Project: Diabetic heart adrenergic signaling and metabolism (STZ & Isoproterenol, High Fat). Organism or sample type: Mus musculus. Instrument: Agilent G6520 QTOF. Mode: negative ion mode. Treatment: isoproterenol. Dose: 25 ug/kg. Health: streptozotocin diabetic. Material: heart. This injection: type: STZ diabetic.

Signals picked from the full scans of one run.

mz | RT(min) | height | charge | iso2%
406.985 | 21.53 | 1.0e4 | 1 | 10
444.993 | 21.53 | 5.1e3 | 1 | -
695.061 | 21.55 | 6.0e4 | 1 | 7
424.999 | 21.55 | 1.9e4 | 1 | -
210.990 | 21.55 | 5.0e3 | - | -
347.025 | 21.56 | 5.3e5 | 1 | 2
369.006 | 21.56 | 3.4e4 | 1 | 4
502.975 | 21.56 | 1.9e4 | 1 | 19
384.978 | 21.56 | 1.2e4 | 1 | 11
135.023 | 21.56 | 7.2e3 | 1 | -
580.950 | 21.56 | 5.3e3 | 1 | -
1043.098 | 21.56 | 4.6e3 | 1 | 14
733.015 | 21.58 | 4.9e3 | - | -
717.042 | 21.60 | 1.4e4 | 1 | -
446.948 | 21.66 | 1.8e4 | 1 | 11
194.895 | 21.70 | 5.5e4 | - | -
134.886 | 21.70 | 1.8e4 | - | -
176.885 | 21.70 | 1.3e4 | - | -
116.922 | 21.70 | 9.6e3 | - | -
136.884 | 21.70 | 6.2e3 | - | -
272.870 | 21.71 | 2.9e4 | 1 | 15
195.895 | 21.71 | 9.4e3 | - | -
196.894 | 21.71 | 4.9e3 | 1 | -
350.845 | 21.73 | 6.8e3 | 1 | 21
289.054 | 21.86 | 6.2e4 | 1 | 3
336.002 | 21.86 | 4.7e3 | 1 | -
271.044 | 21.88 | 5.3e4 | 1 | -
405.055 | 21.88 | 5.3e3 | 1 | -
298.056 | 21.93 | 6.3e4 | 1 | 2
662.132 | 21.93 | 1.6e4 | 1 | 17
330.560 | 21.93 | 5.7e3 | 2 | -
286.898 | 22.00 | 5.6e3 | - | -
232.913 | 22.01 | 1.8e4 | - | -
205.024 | 22.05 | 1.1e4 | 1 | -
665.044 | 22.06 | 5.4e3 | 1 | 11
294.980 | 22.21 | 3.4e4 | 1 | 7
197.029 | 22.24 | 1.0e4 | - | -
450.929 | 22.26 | 6.8e3 | 1 | -
191.009 | 22.29 | 2.4e5 | 1 | 2
111.002 | 22.31 | 5.0e4 | - | -
293.983 | 22.31 | 8.8e3 | - | -
172.997 | 22.33 | 6.6e3 | - | -
129.011 | 22.36 | 8.8e3 | 1 | -
372.955 | 22.39 | 4.5e4 | 1 | 11
371.958 | 22.39 | 1.1e4 | - | -
619.995 | 22.43 | 6.6e3 | 1 | -
742.040 | 22.44 | 8.8e3 | 1 | -
411.060 | 22.44 | 4.7e3 | - | -
286.898 | 23.54 | 7.0e3 | - | -
426.005 | 24.00 | 7.9e4 | 1 | 3
447.986 | 24.00 | 8.9e3 | 1 | -
338.974 | 24.17 | 4.8e3 | 1 | -
292.878 | 24.63 | 7.2e3 | - | -
260.501 | 24.68 | 9.5e3 | 2 | -
134.039 | 24.68 | 6.5e3 | - | -
462.048 | 24.72 | 1.5e5 | 1 | 4
230.518 | 24.72 | 3.6e4 | 2 | -
484.029 | 24.72 | 1.9e4 | 1 | 5
308.493 | 24.72 | 1.5e4 | 2 | -
522.012 | 24.72 | 8.5e3 | - | -
208.524 | 24.73 | 7.7e3 | - | -
500.001 | 24.73 | 4.7e3 | - | -
336.883 | 25.86 | 5.5e3 | - | -
154.938 | 25.93 | 1.0e4 | - | -
744.054 | 26.12 | 5.6e3 | 1 | 10
426.004 | 26.19 | 1.5e4 | 1 | -
172.948 | 26.29 | 1.5e4 | - | -
258.908 | 26.32 | 7.1e3 | - | -
258.978 | 26.54 | 5.2e3 | - | -
208.924 | 26.59 | 5.3e3 | - | -
232.913 | 26.66 | 2.4e4 | - | -
286.898 | 26.72 | 8.1e3 | - | -
289.044 | 26.85 | 7.5e3 | 1 | -
211.069 | 26.87 | 3.2e4 | 1 | 5
93.029 | 26.87 | 2.3e4 | 1 | -
271.088 | 26.87 | 1.1e4 | 1 | -
59.010 | 26.87 | 9.9e3 | - | -
325.019 | 26.87 | 8.7e3 | 1 | 45
637.307 | 27.00 | 8.2e3 | 1 | 16
285.085 | 27.05 | 1.4e4 | 1 | 11
248.961 | 27.05 | 4.8e3 | - | -
643.296 | 27.15 | 7.0e3 | 1 | 18
265.136 | 27.20 | 1.0e4 | 1 | -
521.088 | 27.20 | 6.3e3 | - | -
619.296 | 27.24 | 7.5e3 | 1 | -
519.091 | 27.27 | 1.2e4 | 1 | -
465.112 | 27.30 | 9.6e3 | 1 | 21
421.210 | 27.32 | 1.3e4 | 1 | 9
279.220 | 27.34 | 1.3e4 | - | -
293.166 | 27.34 | 5.3e3 | 1 | -
325.170 | 27.38 | 4.9e3 | 1 | -
405.140 | 27.43 | 6.2e4 | 1 | 13
255.221 | 27.43 | 2.1e4 | 1 | 3
441.115 | 27.45 | 7.8e4 | 1 | 47
281.235 | 27.45 | 7.6e3 | 1 | -
621.311 | 27.55 | 5.2e3 | 1 | -
283.251 | 27.73 | 1.1e4 | 1 | 4
515.132 | 27.80 | 7.1e3 | 1 | 49
911.533 | 27.82 | 8.7e3 | 1 | -
887.525 | 27.83 | 4.0e4 | - | -
885.520 | 27.87 | 2.6e5 | - | -
713.160 | 27.88 | 5.3e3 | 1 | 69
888.528 | 27.97 | 9.4e3 | 1 | -
886.523 | 27.98 | 1.3e5 | - | -
635.185 | 28.43 | 4.4e4 | 1 | 53
599.209 | 28.43 | 2.1e4 | 1 | 26
331.253 | 28.56 | 4.9e3 | - | -
835.502 | 28.68 | 4.6e4 | 1 | -
834.499 | 28.76 | 9.0e4 | - | -
695.149 | 28.78 | 4.6e3 | 1 | -
762.480 | 29.41 | 5.4e4 | 1 | -
863.526 | 29.42 | 4.5e3 | - | -
862.523 | 29.49 | 1.3e4 | - | -
861.519 | 29.64 | 2.3e4 | - | -
788.495 | 29.74 | 3.9e4 | - | -
793.280 | 29.79 | 6.9e3 | 1 | 38
790.503 | 29.84 | 6.2e3 | - | -
829.255 | 29.86 | 5.6e3 | 1 | -
789.499 | 29.95 | 2.0e4 | - | -
895.560 | 30.19 | 1.9e4 | - | -
869.554 | 30.19 | 9.4e3 | - | -
864.544 | 30.25 | 7.4e3 | - | -
896.562 | 30.25 | 6.0e3 | - | -
894.557 | 30.32 | 3.3e4 | - | -
868.551 | 30.37 | 1.7e4 | - | -
893.579 | 30.40 | 9.1e3 | - | -
892.575 | 30.45 | 1.6e4 | - | -
887.535 | 30.52 | 1.7e4 | - | -
810.501 | 30.60 | 1.9e4 | - | -
888.538 | 30.60 | 9.6e3 | - | -
818.549 | 30.70 | 5.3e3 | - | -
811.504 | 30.78 | 9.3e3 | 1 | -
792.532 | 31.03 | 6.0e3 | - | -
738.480 | 31.17 | 6.6e3 | - | -
794.527 | 31.36 | 8.7e3 | - | -
786.500 | 31.55 | 7.8e3 | - | -
747.489 | 31.56 | 4.1e4 | - | -
746.486 | 31.66 | 8.3e4 | - | -
764.495 | 31.78 | 1.3e4 | 1 | 17
772.501 | 32.11 | 6.0e4 | 1 | 15
714.481 | 32.18 | 4.6e3 | 1 | 15
776.497 | 32.46 | 9.4e3 | 1 | -
845.552 | 32.52 | 7.6e3 | - | -
723.484 | 32.56 | 6.9e3 | - | -
871.558 | 32.61 | 1.2e4 | 1 | -
870.556 | 32.66 | 2.4e4 | - | -
844.549 | 32.72 | 1.5e4 | - | -
749.497 | 32.79 | 9.2e3 | - | -
722.485 | 32.82 | 1.1e4 | - | -
748.496 | 32.94 | 1.5e4 | - | -
725.490 | 33.32 | 4.9e3 | - | -
846.555 | 33.44 | 2.0e4 | 1 | -
821.542 | 33.45 | 5.9e3 | - | -
820.539 | 33.50 | 1.1e4 | - | -
822.535 | 33.54 | 5.3e3 | 1 | -
